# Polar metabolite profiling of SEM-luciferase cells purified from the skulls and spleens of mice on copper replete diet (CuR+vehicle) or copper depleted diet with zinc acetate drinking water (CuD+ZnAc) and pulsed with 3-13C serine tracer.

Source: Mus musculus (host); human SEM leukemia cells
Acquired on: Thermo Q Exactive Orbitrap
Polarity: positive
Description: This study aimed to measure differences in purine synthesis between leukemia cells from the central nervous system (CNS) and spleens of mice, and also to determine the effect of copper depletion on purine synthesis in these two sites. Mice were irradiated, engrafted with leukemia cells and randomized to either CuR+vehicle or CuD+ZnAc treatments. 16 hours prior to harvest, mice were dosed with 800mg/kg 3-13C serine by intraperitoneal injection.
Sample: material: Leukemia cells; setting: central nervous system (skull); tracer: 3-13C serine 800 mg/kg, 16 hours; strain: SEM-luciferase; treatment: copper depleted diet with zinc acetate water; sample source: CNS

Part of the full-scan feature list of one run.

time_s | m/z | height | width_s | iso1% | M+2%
107 | 484.919 | 7.0e5 | 30 | - | -
107 | 774.568 | 6.8e5 | 18 | 58 | -
107 | 862.598 | 6.6e5 | 23 | 67 | -
107 | 90.066 | 6.6e5 | 17 | - | -
107 | 731.572 | 6.3e5 | 16 | 45 | -
107 | 84.620 | 6.0e5 | 18 | - | -
107 | 87.623 | 5.4e5 | 18 | - | -
107 | 720.556 | 5.1e5 | 16 | - | -
107 | 84.618 | 4.8e5 | 18 | - | -
107 | 86.951 | 4.7e5 | 17 | - | -
107 | 84.285 | 4.7e5 | 18 | - | -
107 | 728.525 | 4.7e5 | 34 | - | -
107 | 860.585 | 4.7e5 | 25 | - | -
107 | 766.538 | 4.5e5 | 28 | - | -
107 | 86.950 | 3.9e5 | 16 | - | -
107 | 87.175 | 3.8e5 | 15 | - | -
107 | 81.394 | 3.4e5 | 13 | - | -
107 | 702.504 | 3.4e5 | 17 | - | -
107 | 778.447 | 3.3e5 | 9 | - | -
107 | 78.174 | 3.3e5 | 10 | - | -
107 | 844.622 | 3.3e5 | 13 | - | -
107 | 84.283 | 3.2e5 | 16 | - | -
107 | 778.541 | 3.2e5 | 20 | - | -
107 | 87.622 | 3.0e5 | 17 | - | -
107 | 864.616 | 2.7e5 | 10 | - | -
107 | 78.173 | 2.5e5 | 10 | - | -
107 | 520.321 | 2.3e5 | 10 | - | -
107 | 618.151 | 1.9e5 | 7 | - | -
108 | 457.278 | 8.3e5 | 115 | - | -
108 | 165.113 | 7.6e5 | 3 | - | -
108 | 87.091 | 7.6e5 | 9 | - | -
108 | 563.231 | 7.4e5 | 17 | 43 | -
108 | 128.118 | 6.4e5 | 17 | - | -
108 | 616.429 | 5.4e5 | 18 | - | -
108 | 81.044 | 5.3e5 | 150 | - | -
108 | 103.086 | 5.1e5 | 11 | - | -
108 | 466.146 | 3.8e5 | 14 | - | -
108 | 441.762 | 3.5e5 | 13 | - | -
108 | 678.440 | 3.5e5 | 16 | - | -
108 | 209.115 | 3.2e5 | 28 | - | -
108 | 357.198 | 3.2e5 | 16 | - | -
108 | 660.455 | 3.1e5 | 14 | - | -
108 | 454.347 | 2.8e5 | 17 | - | -
110 | 484.355 | 9.0e5 | 21 | - | -
110 | 299.150 | 6.8e5 | 15 | - | -
110 | 558.165 | 5.5e5 | 23 | - | -
110 | 463.338 | 4.7e5 | 25 | - | -
110 | 333.153 | 3.9e5 | 22 | - | -
110 | 255.116 | 3.2e5 | 13 | - | -
110 | 719.508 | 2.4e5 | 15 | - | -
111 | 646.366 | 6.3e5 | 17 | - | -
111 | 312.314 | 5.1e5 | 23 | - | -
111 | 734.420 | 4.6e5 | 13 | 55 | -
111 | 392.234 | 3.7e5 | 18 | - | -
111 | 429.263 | 3.6e5 | 20 | - | -
111 | 702.532 | 3.1e5 | 10 | - | -
112 | 528.377 | 7.3e5 | 20 | - | -
112 | 690.394 | 5.1e5 | 18 | - | -
112 | 352.144 | 4.3e5 | 14 | - | -
112 | 771.538 | 4.3e5 | 28 | - | -
112 | 804.519 | 4.1e5 | 36 | - | -
112 | 600.433 | 2.8e5 | 23 | - | -
113 | 369.219 | 8.8e5 | 17 | - | -
113 | 352.289 | 7.6e5 | 22 | - | -
113 | 514.289 | 5.5e5 | 16 | - | -
113 | 293.165 | 3.5e5 | 16 | - | -
113 | 675.509 | 3.0e5 | 9 | - | -
113 | 485.358 | 2.3e5 | 9 | - | -
114 | 340.232 | 9.8e5 | 20 | - | -
114 | 701.524 | 8.6e5 | 24 | - | -
114 | 558.314 | 7.3e5 | 16 | - | -
114 | 453.343 | 7.1e5 | 21 | - | -
114 | 321.228 | 6.7e5 | 21 | - | -
114 | 572.403 | 6.3e5 | 18 | - | -
114 | 505.381 | 6.0e5 | 22 | 41 | -
114 | 602.340 | 5.7e5 | 17 | - | -
114 | 330.250 | 5.5e5 | 31 | - | -
114 | 322.245 | 5.3e5 | 21 | - | -
114 | 530.255 | 4.6e5 | 21 | - | -
114 | 872.966 | 4.6e5 | 18 | - | -
114 | 380.172 | 4.4e5 | 17 | - | -
114 | 719.544 | 4.3e5 | 24 | - | -
114 | 382.276 | 4.1e5 | 23 | - | -
114 | 237.107 | 4.1e5 | 16 | - | -
114 | 498.070 | 4.0e5 | 23 | - | -
114 | 343.171 | 3.8e5 | 16 | - | -
114 | 277.191 | 3.7e5 | 21 | - | -
114 | 295.179 | 3.6e5 | 20 | - | -
114 | 269.203 | 3.6e5 | 24 | - | -
114 | 451.329 | 3.4e5 | 15 | - | -
114 | 470.940 | 3.4e5 | 28 | - | -
114 | 866.012 | 3.3e5 | 9 | - | -
114 | 346.242 | 2.7e5 | 10 | - | -
114 | 354.232 | 2.4e5 | 7 | - | -
114 | 647.370 | 2.3e5 | 9 | - | -
115 | 462.940 | 7.3e5 | 21 | - | -
115 | 424.341 | 4.5e5 | 29 | - | -
115 | 300.205 | 4.3e5 | 24 | - | -
115 | 501.084 | 2.5e5 | 7 | - | -
116 | 892.950 | 9.4e5 | 20 | 41 | -
116 | 328.991 | 4.9e5 | 20 | - | -
116 | 358.278 | 3.3e5 | 23 | - | -
116 | 406.978 | 3.1e5 | 17 | - | -
116 | 319.213 | 2.6e5 | 6 | - | -
118 | 447.970 | 6.5e5 | 21 | - | -
118 | 478.935 | 4.9e5 | 23 | - | -
118 | 482.295 | 4.8e5 | 22 | - | -
118 | 423.252 | 4.7e5 | 18 | - | -
118 | 350.289 | 4.5e5 | 37 | - | -
118 | 335.265 | 4.1e5 | 21 | - | -
118 | 439.327 | 3.0e5 | 13 | - | -
118 | 267.187 | 3.0e5 | 15 | - | -
118 | 549.943 | 2.9e5 | 6 | - | -
118 | 316.198 | 2.9e5 | 23 | - | -
118 | 306.114 | 2.8e5 | 10 | - | -
118 | 145.169 | 2.4e5 | 9 | - | -
119 | 379.229 | 7.2e5 | 18 | - | -
119 | 272.214 | 7.0e5 | 18 | - | -
119 | 512.382 | 3.7e5 | 26 | - | -
119 | 368.245 | 3.7e5 | 18 | - | -
119 | 394.310 | 3.0e5 | 9 | - | -
119 | 562.310 | 3.0e5 | 15 | - | -
119 | 473.054 | 2.8e5 | 13 | - | -
119 | 337.315 | 2.6e5 | 8 | - | -
119 | 338.255 | 2.3e5 | 10 | - | -
120 | 357.219 | 9.3e5 | 18 | - | -
120 | 332.135 | 7.2e5 | 18 | - | -
120 | 401.240 | 6.5e5 | 16 | - | -
120 | 254.205 | 5.0e5 | 23 | - | -
120 | 305.236 | 3.9e5 | 16 | - | -
120 | 518.285 | 3.4e5 | 15 | - | -
120 | 354.268 | 3.1e5 | 20 | - | -
120 | 255.153 | 2.6e5 | 10 | - | -
121 | 308.268 | 8.7e5 | 17 | - | -
121 | 366.281 | 7.5e5 | 28 | - | -
121 | 377.214 | 6.5e5 | 14 | - | -
121 | 421.237 | 5.8e5 | 11 | - | -
121 | 468.360 | 5.0e5 | 28 | - | -
121 | 326.994 | 4.4e5 | 28 | - | -
121 | 388.193 | 4.4e5 | 18 | - | -
121 | 386.213 | 4.2e5 | 17 | - | -
121 | 322.281 | 4.0e5 | 21 | - | -
121 | 379.276 | 3.4e5 | 13 | - | -
121 | 294.216 | 3.4e5 | 23 | - | -
121 | 470.267 | 3.2e5 | 16 | - | -
121 | 119.085 | 3.1e5 | 56 | - | -
121 | 286.228 | 2.7e5 | 13 | - | -
121 | 115.075 | 2.6e5 | 20 | - | -
122 | 396.310 | 1.0e6 | 23 | - | -
122 | 336.297 | 9.4e5 | 18 | - | -
122 | 740.431 | 6.8e5 | 15 | - | -
122 | 380.318 | 6.1e5 | 28 | - | -
122 | 355.998 | 6.0e5 | 10 | - | -
122 | 427.364 | 5.5e5 | 23 | - | -
122 | 544.301 | 5.0e5 | 17 | - | -
122 | 163.147 | 4.8e5 | 20 | - | -
122 | 258.199 | 4.8e5 | 21 | - | -
122 | 780.427 | 4.8e5 | 14 | - | -
122 | 350.310 | 4.2e5 | 36 | - | -
122 | 344.227 | 3.7e5 | 20 | - | -
122 | 460.242 | 3.7e5 | 17 | - | -
122 | 378.968 | 3.7e5 | 11 | - | -
122 | 247.221 | 3.6e5 | 18 | - | -
122 | 379.731 | 3.6e5 | 8 | - | -
122 | 240.191 | 3.5e5 | 23 | - | -
122 | 227.161 | 3.5e5 | 21 | - | -
122 | 443.247 | 3.3e5 | 14 | - | -
122 | 534.314 | 3.3e5 | 13 | - | -
122 | 303.221 | 3.3e5 | 10 | - | -
122 | 340.195 | 3.2e5 | 37 | - | -
122 | 380.260 | 3.1e5 | 20 | - | -
122 | 556.408 | 3.1e5 | 21 | - | -
122 | 471.042 | 2.9e5 | 13 | - | -
122 | 356.263 | 2.7e5 | 31 | - | -
122 | 121.101 | 2.7e5 | 29 | - | -
122 | 173.132 | 2.5e5 | 13 | - | -
123 | 180.174 | 9.9e5 | 15 | - | -
123 | 163.075 | 9.8e5 | 21 | - | -
123 | 208.168 | 8.2e5 | 17 | - | -
123 | 736.399 | 7.5e5 | 18 | 43 | -
123 | 126.102 | 7.2e5 | 16 | - | -
123 | 118.065 | 6.7e5 | 33 | - | -
123 | 522.322 | 6.5e5 | 17 | - | -
123 | 384.277 | 4.4e5 | 17 | - | -
123 | 317.266 | 4.4e5 | 21 | - | -
123 | 335.208 | 4.1e5 | 18 | - | -
123 | 245.169 | 3.8e5 | 8 | - | -
123 | 588.324 | 3.7e5 | 13 | - | -
123 | 274.193 | 3.4e5 | 21 | - | -
123 | 237.180 | 2.8e5 | 7 | - | -
123 | 632.350 | 2.8e5 | 11 | - | -
123 | 314.257 | 2.6e5 | 15 | - | -
124 | 209.152 | 9.4e5 | 22 | - | -
124 | 315.111 | 7.0e5 | 18 | - | -
124 | 295.200 | 5.7e5 | 16 | - | -
124 | 250.057 | 5.3e5 | 13 | - | -
124 | 195.137 | 4.2e5 | 18 | - | -
124 | 181.158 | 4.2e5 | 17 | - | -
124 | 288.243 | 3.4e5 | 14 | - | -
124 | 355.204 | 3.3e5 | 8 | - | -
